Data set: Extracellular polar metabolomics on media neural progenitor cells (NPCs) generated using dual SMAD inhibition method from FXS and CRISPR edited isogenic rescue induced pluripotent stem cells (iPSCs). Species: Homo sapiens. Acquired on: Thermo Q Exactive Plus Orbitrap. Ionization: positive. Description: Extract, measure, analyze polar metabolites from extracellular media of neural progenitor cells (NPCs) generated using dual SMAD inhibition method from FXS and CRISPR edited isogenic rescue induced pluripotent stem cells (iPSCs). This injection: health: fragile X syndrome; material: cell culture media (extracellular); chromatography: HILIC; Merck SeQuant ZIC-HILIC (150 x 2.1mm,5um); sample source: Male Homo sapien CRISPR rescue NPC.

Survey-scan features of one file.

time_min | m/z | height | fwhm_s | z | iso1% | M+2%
0.56 | 163.098 | 1.7e5 | 110 | - | - | -
0.56 | 278.065 | 6.5e4 | 40 | - | - | -
0.56 | 251.054 | 6.2e4 | 26 | - | - | -
0.56 | 160.076 | 5.9e4 | 26 | - | - | -
0.56 | 150.055 | 5.7e4 | 22 | - | - | -
0.56 | 223.074 | 5.7e4 | 29 | - | - | -
0.56 | 234.185 | 4.7e4 | 16 | - | - | -
0.56 | 97.040 | 4.5e4 | 35 | - | - | -
0.56 | 130.106 | 4.0e4 | 12 | - | - | -
0.58 | 121.040 | 4.6e4 | 14 | - | - | -
0.58 | 173.071 | 4.5e4 | 26 | - | - | -
0.60 | 130.164 | 1.2e5 | 36 | - | - | -
0.60 | 192.088 | 5.5e4 | 36 | - | - | -
0.60 | 243.134 | 5.2e4 | 12 | - | - | -
0.60 | 178.108 | 4.9e4 | 42 | - | - | -
0.70 | 116.090 | 6.3e4 | 40 | - | - | -
0.70 | 123.067 | 6.2e4 | 20 | - | - | -
0.72 | 144.065 | 4.7e5 | 6 | - | - | -
0.72 | 229.118 | 3.1e5 | 6 | - | - | -
0.72 | 154.072 | 2.5e5 | 7 | - | - | -
0.72 | 223.107 | 2.0e5 | 13 | - | - | -
0.72 | 126.077 | 2.0e5 | 7 | - | - | -
0.72 | 203.139 | 1.6e5 | 7 | - | - | -
0.72 | 245.113 | 5.8e4 | 13 | - | - | -
0.75 | 137.071 | 2.5e5 | 35 | - | - | -
0.75 | 208.022 | 1.2e5 | 36 | - | - | -
0.75 | 277.095 | 5.8e4 | 43 | - | - | -
0.75 | 169.108 | 4.9e4 | 12 | - | - | -
0.77 | 130.154 | 8.9e4 | 25 | - | - | -
0.77 | 257.113 | 5.4e4 | 14 | - | - | -
0.77 | 131.156 | 5.4e4 | 29 | - | - | -
0.77 | 196.133 | 4.9e4 | 30 | - | - | -
0.77 | 186.112 | 4.8e4 | 10 | - | - | -
0.80 | 130.164 | 9.9e4 | 20 | - | - | -
0.80 | 75.056 | 5.9e4 | 76 | - | - | -
0.80 | 416.373 | 4.3e4 | 19 | - | - | -
0.82 | 136.067 | 7.7e4 | 7 | - | - | -
0.82 | 251.248 | 5.5e4 | 13 | - | - | -
0.82 | 193.154 | 5.1e4 | 49 | - | - | -
0.82 | 209.013 | 4.8e4 | 22 | - | - | -
